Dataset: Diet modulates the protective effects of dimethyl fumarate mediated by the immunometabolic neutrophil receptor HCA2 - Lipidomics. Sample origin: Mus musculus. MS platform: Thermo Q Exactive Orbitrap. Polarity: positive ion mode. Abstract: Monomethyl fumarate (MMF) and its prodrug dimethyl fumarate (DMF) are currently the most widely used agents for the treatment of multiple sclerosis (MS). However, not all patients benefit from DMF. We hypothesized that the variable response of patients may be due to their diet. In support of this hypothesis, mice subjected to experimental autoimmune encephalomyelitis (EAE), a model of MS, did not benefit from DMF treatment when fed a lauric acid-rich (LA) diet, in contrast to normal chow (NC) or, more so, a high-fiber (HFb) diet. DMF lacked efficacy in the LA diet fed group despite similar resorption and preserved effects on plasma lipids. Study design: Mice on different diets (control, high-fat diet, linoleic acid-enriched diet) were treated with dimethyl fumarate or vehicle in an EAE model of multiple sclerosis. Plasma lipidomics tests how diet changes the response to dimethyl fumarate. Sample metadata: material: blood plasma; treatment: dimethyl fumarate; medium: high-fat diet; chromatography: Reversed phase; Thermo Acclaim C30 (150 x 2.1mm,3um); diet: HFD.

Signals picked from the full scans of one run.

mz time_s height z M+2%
763.434 72 1.0e7 - -
871.520 72 5.3e6 - -
937.055 72 3.1e6 - -
749.408 75 9.7e6 - -
741.421 75 8.8e6 - -
704.880 75 8.3e6 2 -
727.395 75 6.8e6 - -
652.868 75 6.5e6 - -
828.971 75 6.1e6 2 -
785.446 75 5.7e6 - -
814.947 75 5.6e6 - -
858.973 75 5.2e6 2 -
836.959 75 5.1e6 - -
660.855 75 4.5e6 - -
630.855 75 3.1e6 - -
541.257 75 2.8e6 - -
721.414 75 2.0e6 - -
1259.651 76 9.5e6 1 -
1419.780 76 9.1e6 - -
971.515 76 8.2e6 2 -
941.514 76 6.9e6 2 -
567.293 76 5.5e6 - -
1127.573 76 4.5e6 - -
829.434 76 4.3e6 - -
585.284 76 4.1e6 - -
697.358 76 2.7e6 - -
1303.678 78 1.0e7 1 -
1331.729 78 1.0e7 1 -
826.912 78 1.0e7 - -
1391.730 78 9.7e6 1 -
957.487 78 8.4e6 - -
1435.754 78 8.2e6 1 -
1243.676 78 8.1e6 1 -
1287.703 78 8.0e6 1 -
1171.598 78 7.8e6 1 -
1479.779 78 7.7e6 - -
1199.650 78 7.6e6 1 -
1523.804 78 7.2e6 - -
1155.624 78 7.1e6 1 -
1375.754 78 6.6e6 1 -
1111.599 78 6.3e6 1 -
963.525 78 5.4e6 2 -
1463.803 78 5.1e6 1 -
1083.546 78 4.6e6 - -
1507.831 78 4.4e6 - -
1015.541 78 4.4e6 - -
741.384 78 3.2e6 - -
727.897 78 2.8e6 - -
349.180 78 2.3e6 - -
993.528 79 5.6e6 2 -
1067.572 79 3.6e6 - -
321.161 79 3.3e6 - -
771.422 82 7.5e6 - -
782.972 85 6.3e6 - -
571.684 85 3.7e6 3 -
527.992 85 3.3e6 - -
592.207 85 3.3e6 - -
557.008 85 3.2e6 - -
695.422 85 3.1e6 - -
520.268 85 2.4e6 - -
554.252 87 1.0e7 1 -
484.246 87 4.5e6 - -
513.160 87 2.0e6 - -
356.217 91 4.9e6 - -
331.043 91 2.0e6 - -
282.202 91 1.5e6 - -
471.186 91 1.1e6 - -
346.007 91 7.9e5 - -
504.169 93 5.0e6 1 47
443.238 93 3.6e6 1 -
1015.589 93 3.4e6 - -
353.227 93 3.2e6 - -
250.176 93 2.3e6 - -
517.328 93 2.0e6 - -
842.533 93 8.2e5 2 -
492.191 93 7.7e5 - -
501.286 95 3.6e6 1 -
522.283 95 3.5e6 - -
512.332 95 2.6e6 1 -
544.265 95 2.1e6 - -
302.148 95 1.4e6 - -
538.257 95 1.3e6 - -
999.594 95 1.3e6 1 -
293.096 95 1.2e6 - -
369.201 95 9.9e5 - -
295.225 95 8.8e5 - -
405.128 95 6.7e5 - -
486.262 95 4.1e5 - -
456.329 95 3.7e5 - -
277.214 95 3.6e5 - -
317.054 95 2.8e5 - -
339.266 95 2.5e5 - -
482.290 97 9.0e6 1 -
389.155 97 1.3e6 - -
289.105 97 1.2e6 - -
439.275 97 1.2e6 - -
324.129 97 4.7e5 - -
771.482 97 4.3e5 - -
795.969 97 3.7e5 - -
339.249 97 3.1e5 - -
411.269 97 3.0e5 - -
816.510 97 2.2e5 - -
584.193 99 1.3e6 1 34
871.334 99 6.6e5 - -
603.125 99 5.9e5 - -
769.443 99 5.4e5 1 -
739.340 99 4.7e5 - -
264.194 99 4.0e5 - -
589.148 99 3.8e5 - -
786.208 99 2.4e5 - -
576.325 99 1.8e5 - -
498.305 99 1.6e5 - -
316.163 101 1.9e6 1 -
582.196 101 1.1e6 1 -
301.096 101 9.1e5 - -
753.471 101 7.6e5 1 -
368.277 101 7.3e5 1 -
755.314 101 6.7e5 1 -
605.122 101 5.8e5 - -
453.164 101 4.2e5 - -
338.145 101 3.4e5 - -
349.015 101 3.0e5 - -
419.237 101 2.7e5 - -
620.169 101 2.3e5 - -
278.207 101 2.2e5 - -
471.265 101 2.1e5 - -
351.250 101 1.5e5 - -
435.211 103 5.7e5 - -
734.385 103 4.7e5 1 -
583.250 103 2.7e5 - -
415.209 103 2.6e5 - -
611.312 103 2.0e5 - -
720.010 103 1.8e5 - -
799.295 103 1.7e5 - -
777.296 103 1.6e5 - -
425.227 104 2.3e6 1 8
409.253 104 1.8e6 1 -
761.322 104 5.8e5 1 42
344.277 104 5.1e5 - -
263.079 104 3.1e5 - -
365.275 104 2.9e5 - -
756.367 104 2.3e5 - -
337.102 104 2.2e5 - -
542.318 104 2.0e5 - -
412.302 104 1.9e5 - -
963.337 104 1.6e5 - -
379.127 106 1.5e6 1 6
513.274 106 4.4e5 1 -
381.248 106 2.7e5 - -
697.124 106 2.5e5 - -
695.126 106 2.3e5 - -
461.203 106 1.8e5 - -
755.480 106 1.8e5 - -
674.197 107 7.3e5 1 -
358.198 107 6.5e5 1 -
650.755 107 2.5e5 - -
921.580 107 1.9e5 2 -
343.293 107 1.7e5 - -
676.194 109 8.9e5 1 50
355.260 109 2.2e5 - -
394.292 110 7.9e5 1 -
540.362 110 6.2e5 1 -
848.368 110 2.4e5 1 79
853.324 112 2.2e5 1 73
596.272 112 1.8e5 - -
562.345 112 1.7e5 1 -
370.292 114 1.6e6 1 -
834.537 114 2.9e5 2 -
812.523 114 2.6e5 - -
665.430 114 2.0e5 - -
650.420 114 2.0e5 - -
923.090 114 1.9e5 2 -
636.079 114 1.8e5 3 -
680.105 114 1.7e5 - -
490.289 115 6.8e5 1 -
534.315 115 4.8e5 1 -
560.331 115 3.4e5 - -
438.318 115 1.7e5 - -
335.217 117 1.3e6 1 -
351.190 117 1.0e6 1 6
878.563 117 3.5e5 2 -
318.238 117 3.2e5 1 -
857.051 117 3.1e5 1 -
679.435 117 2.7e5 - -
413.284 117 2.2e5 - -
415.202 117 1.8e5 - -
334.212 117 1.6e5 - -
768.197 118 3.8e5 1 70
277.214 118 3.2e5 1 -
766.200 118 2.6e5 1 -
790.511 118 1.6e5 - -
439.275 120 4.9e6 1 4
396.308 120 8.3e5 1 -
478.319 124 3.7e5 1 -
737.305 126 2.9e5 1 -
530.261 126 2.2e5 - -
440.335 126 2.0e5 - -
321.239 126 2.0e5 - -
305.246 127 5.3e5 1 -
536.332 127 5.0e5 1 -
